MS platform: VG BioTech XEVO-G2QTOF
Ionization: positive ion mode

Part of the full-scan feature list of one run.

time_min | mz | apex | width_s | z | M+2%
0.36 | 97.968 | 7.9e1 | 2 | - | -
1.01 | 382.080 | 1.5e2 | 3 | - | -
1.17 | 179.048 | 8.3e1 | 4 | - | -
1.29 | 70.064 | 1.3e2 | 2 | - | -
1.29 | 128.108 | 1.2e2 | 2 | - | -
1.37 | 84.043 | 5.7e1 | 6 | - | -
1.38 | 179.049 | 2.5e2 | 6 | - | -
1.39 | 76.022 | 9.1e1 | 4 | - | -
1.40 | 308.090 | 2.6e2 | 3 | - | -
1.40 | 142.034 | 3.8e1 | 3 | - | -
1.41 | 162.022 | 1.1e2 | 6 | - | -
1.41 | 233.063 | 9.8e1 | 4 | - | -
1.57 | 188.094 | 3.9e1 | 2 | - | -
1.59 | 146.081 | 4.3e1 | 1 | - | -
1.72 | 333.137 | 9.1e1 | 2 | - | -
1.72 | 108.078 | 8.9e1 | 2 | - | -
1.74 | 332.135 | 4.4e2 | 1 | - | -
1.74 | 152.072 | 1.6e2 | 2 | - | -
1.81 | 121.064 | 3.8e3 | 5 | 1 | -
1.81 | 93.069 | 5.8e2 | 4 | - | -
1.81 | 103.052 | 4.6e2 | 4 | 1 | -
1.81 | 91.055 | 2.4e2 | 4 | - | -
1.81 | 77.040 | 1.8e2 | 4 | - | -
1.83 | 103.056 | 2.4e2 | 4 | - | -
1.91 | 200.164 | 1.9e2 | 3 | - | -
1.91 | 82.065 | 1.8e2 | 4 | - | -
1.94 | 140.106 | 7.2e2 | 5 | - | -
1.94 | 142.124 | 2.3e2 | 3 | - | -
1.94 | 198.148 | 1.3e2 | 3 | - | -
2.04 | 151.075 | 1.9e3 | 3 | - | -
2.04 | 119.048 | 5.8e2 | 3 | - | -
2.26 | 135.043 | 6.0e1 | 3 | - | -
2.28 | 120.080 | 5.3e2 | 2 | - | -
2.34 | 197.079 | 3.2e2 | 5 | - | -
2.35 | 137.059 | 3.0e2 | 5 | - | -
2.35 | 109.064 | 2.0e2 | 5 | - | -
2.44 | 182.080 | 6.3e2 | 3 | - | -
2.53 | 160.039 | 1.2e3 | 4 | - | -
2.54 | 160.036 | 7.2e2 | 3 | - | -
2.54 | 206.044 | 6.1e2 | 5 | - | -
2.54 | 132.044 | 1.3e2 | 2 | - | -
2.55 | 188.034 | 5.2e2 | 4 | - | -
2.56 | 132.041 | 1.0e2 | 2 | - | -
2.57 | 161.042 | 1.6e2 | 3 | - | -
2.69 | 145.028 | 1.5e3 | 4 | 1 | -
2.69 | 135.044 | 1.2e3 | 4 | 1 | -
2.69 | 89.038 | 5.2e2 | 5 | 1 | -
2.69 | 107.048 | 1.5e2 | 6 | - | -
2.70 | 163.039 | 3.5e3 | 4 | 1 | -
2.70 | 117.033 | 8.4e2 | 4 | 1 | -
2.70 | 79.053 | 6.5e1 | 4 | - | -
2.71 | 89.040 | 4.1e2 | 6 | 1 | -
2.88 | 129.053 | 1.5e2 | 2 | - | -
2.91 | 613.156 | 4.3e1 | 3 | - | -
2.92 | 774.217 | 1.8e3 | 4 | - | -
2.92 | 627.161 | 1.4e3 | 4 | 1 | -
2.92 | 145.050 | 6.7e1 | 3 | - | -
2.92 | 129.052 | 1.9e2 | 4 | - | -
2.92 | 305.065 | 1.6e2 | 3 | - | -
2.93 | 303.050 | 6.4e3 | 4 | 1 | -
2.93 | 465.103 | 5.2e3 | 4 | 1 | 5
2.93 | 304.051 | 8.0e2 | 5 | - | -
2.93 | 85.028 | 1.9e2 | 3 | - | -
2.93 | 612.176 | 1.2e2 | 3 | - | -
2.93 | 466.067 | 3.7e1 | 3 | - | -
2.94 | 773.214 | 3.6e3 | 4 | - | -
2.94 | 611.163 | 5.8e2 | 3 | 1 | -
2.94 | 775.219 | 3.7e2 | 5 | 1 | -
2.94 | 129.057 | 2.2e2 | 3 | - | -
2.95 | 627.156 | 1.3e3 | 6 | 1 | -
2.96 | 628.152 | 3.4e2 | 2 | - | -
3.04 | 757.224 | 2.5e3 | 3 | - | -
3.04 | 611.166 | 9.0e2 | 3 | - | -
3.04 | 287.055 | 4.6e3 | 3 | 1 | -
3.04 | 759.227 | 2.8e2 | 3 | - | -
3.04 | 612.183 | 1.2e2 | 3 | - | -
3.05 | 449.109 | 3.9e3 | 3 | 1 | -
3.05 | 595.162 | 3.5e2 | 3 | - | -
3.05 | 129.059 | 3.9e1 | 3 | - | -
3.14 | 757.219 | 3.6e3 | 3 | 1 | -
3.14 | 611.162 | 1.5e3 | 3 | 1 | 8
3.14 | 85.029 | 2.1e2 | 2 | - | -
3.15 | 287.055 | 5.6e3 | 3 | - | -
3.15 | 449.108 | 4.6e3 | 2 | 1 | -
3.15 | 595.166 | 5.9e2 | 2 | 1 | -
3.17 | 759.232 | 2.5e2 | 2 | - | -
3.18 | 289.063 | 1.1e2 | 2 | - | -
3.20 | 117.033 | 6.5e2 | 4 | - | -
3.21 | 145.028 | 1.8e3 | 4 | - | -
3.21 | 89.038 | 3.9e2 | 2 | - | -
3.23 | 177.054 | 1.5e3 | 5 | 1 | -
3.23 | 149.060 | 1.5e2 | 4 | - | -
3.39 | 171.080 | 5.4e2 | 6 | - | -
3.39 | 173.095 | 3.0e2 | 7 | - | -
3.39 | 423.197 | 9.6e1 | 5 | - | -
3.41 | 624.284 | 2.2e3 | 5 | - | -
3.42 | 185.077 | 1.2e2 | 6 | - | -
3.46 | 149.098 | 4.2e2 | 4 | - | -
3.46 | 123.080 | 2.9e2 | 4 | - | -
3.47 | 95.085 | 4.9e2 | 2 | - | -
3.47 | 207.138 | 4.2e2 | 4 | - | -
3.47 | 165.131 | 1.3e2 | 2 | - | -
3.47 | 135.111 | 6.0e1 | 2 | - | -
3.54 | 86.096 | 1.0e3 | 3 | - | -
3.55 | 235.181 | 1.6e3 | 3 | 1 | -
3.67 | 145.028 | 2.1e2 | 3 | - | -
3.67 | 177.052 | 1.9e2 | 3 | - | -
3.68 | 89.037 | 2.0e1 | 2 | - | -
3.73 | 479.112 | 2.0e2 | 4 | - | -
3.75 | 933.263 | 1.3e3 | 2 | - | -
3.75 | 317.065 | 1.0e3 | 4 | - | -
3.75 | 772.210 | 9.7e1 | 4 | - | -
3.91 | 447.088 | 2.6e1 | 4 | - | -
3.92 | 303.050 | 2.6e4 | 5 | 1 | 1
3.92 | 611.163 | 4.2e3 | 5 | 1 | 6
3.92 | 466.109 | 6.6e2 | 6 | - | -
3.92 | 129.054 | 6.5e2 | 5 | - | -
3.92 | 85.029 | 6.5e2 | 6 | - | -
3.92 | 127.038 | 1.7e2 | 4 | - | -
3.92 | 71.050 | 1.6e2 | 3 | - | -
3.92 | 614.161 | 5.5e1 | 4 | - | -
3.93 | 449.108 | 2.9e2 | 6 | - | -
3.93 | 145.049 | 1.5e2 | 5 | - | -
3.94 | 147.066 | 3.3e2 | 5 | - | -
3.94 | 467.107 | 1.6e2 | 5 | - | -
4.09 | 596.159 | 1.7e2 | 3 | - | -
4.17 | 449.068 | 3.9e1 | 5 | - | -
4.18 | 289.065 | 3.3e2 | 5 | - | -
4.19 | 147.066 | 3.4e2 | 5 | - | -
4.20 | 287.055 | 1.5e4 | 4 | 1 | -
4.20 | 595.164 | 2.4e3 | 4 | 1 | 6
4.20 | 449.107 | 2.1e3 | 4 | 1 | -
4.20 | 129.055 | 4.7e2 | 5 | - | -
4.20 | 71.052 | 5.9e1 | 3 | - | -
4.21 | 85.028 | 3.3e2 | 4 | - | -
4.21 | 127.037 | 8.1e1 | 6 | - | -
4.33 | 950.249 | 1.2e2 | 2 | - | -
4.43 | 339.107 | 2.4e2 | 4 | - | -
4.45 | 177.054 | 1.1e3 | 4 | - | -
4.45 | 933.261 | 9.4e2 | 4 | 1 | -
4.45 | 626.163 | 3.5e2 | 3 | - | -
4.45 | 787.219 | 3.4e2 | 2 | - | -
4.45 | 287.057 | 3.0e2 | 3 | - | -
4.46 | 787.203 | 1.6e2 | 4 | - | -
4.57 | 606.274 | 7.4e3 | 2 | - | -
4.57 | 439.199 | 5.6e2 | 2 | - | -
4.57 | 132.011 | 1.6e2 | 3 | - | -
4.57 | 122.022 | 1.0e2 | 8 | - | -
4.61 | 122.028 | 1.5e2 | 8 | - | -
4.61 | 153.091 | 1.5e2 | 4 | - | -
4.61 | 433.230 | 1.4e2 | 6 | - | -
4.61 | 109.062 | 6.2e1 | 3 | - | -
4.62 | 590.278 | 1.4e4 | 5 | - | -
4.62 | 404.188 | 3.3e3 | 5 | - | -
4.62 | 265.158 | 2.8e3 | 6 | - | -
4.62 | 572.268 | 2.6e3 | 5 | - | -
4.62 | 169.085 | 2.3e3 | 5 | - | -
4.62 | 592.282 | 1.9e3 | 6 | - | -
4.62 | 171.080 | 1.8e3 | 5 | 1 | -
4.62 | 123.078 | 6.4e2 | 8 | - | -
4.62 | 125.095 | 5.1e2 | 5 | - | -
4.62 | 149.094 | 3.6e2 | 3 | - | -
4.62 | 574.265 | 3.2e2 | 5 | - | -
4.62 | 315.142 | 3.0e2 | 7 | - | -
4.62 | 415.219 | 2.9e2 | 7 | - | -
4.62 | 416.233 | 2.3e2 | 5 | - | -
4.62 | 159.079 | 1.3e2 | 3 | - | -
4.64 | 161.096 | 3.0e2 | 5 | - | -
4.64 | 121.065 | 1.5e2 | 6 | - | -
4.70 | 281.148 | 9.9e1 | 6 | - | -
4.70 | 287.150 | 7.5e1 | 2 | - | -
4.71 | 737.331 | 5.2e3 | 4 | - | -
4.71 | 719.323 | 2.0e3 | 3 | - | -
4.71 | 683.289 | 8.8e1 | 3 | - | -
4.73 | 702.328 | 1.5e2 | 3 | - | -
4.87 | 211.169 | 4.3e3 | 4 | - | -
4.87 | 193.158 | 2.1e3 | 4 | - | -
4.87 | 135.116 | 1.5e3 | 5 | - | -
4.87 | 175.148 | 1.1e3 | 4 | - | -
4.87 | 110.104 | 1.2e2 | 2 | - | -
4.89 | 109.101 | 6.7e2 | 4 | - | -
4.89 | 151.149 | 3.1e2 | 5 | - | -
4.89 | 133.101 | 3.0e2 | 4 | - | -
4.89 | 176.147 | 1.2e2 | 5 | - | -
4.89 | 123.079 | 1.0e2 | 9 | - | -
4.89 | 123.115 | 6.8e1 | 6 | - | -
4.99 | 606.274 | 1.4e3 | 2 | - | -
4.99 | 169.085 | 6.4e2 | 2 | - | -
4.99 | 122.027 | 4.4e2 | 5 | - | -
5.24 | 284.165 | 8.2e1 | 4 | - | -
5.25 | 608.290 | 3.3e3 | 4 | - | -
5.25 | 422.199 | 3.1e3 | 4 | - | -
5.25 | 590.280 | 3.0e3 | 4 | - | -
5.25 | 122.027 | 1.3e3 | 4 | - | -
5.25 | 169.085 | 1.1e3 | 4 | 1 | -
5.25 | 301.181 | 9.8e2 | 6 | - | -
5.25 | 283.171 | 8.0e2 | 4 | - | -
5.25 | 123.079 | 2.2e2 | 5 | - | -
5.25 | 125.096 | 1.2e2 | 3 | - | -
5.25 | 170.093 | 6.0e1 | 8 | - | -
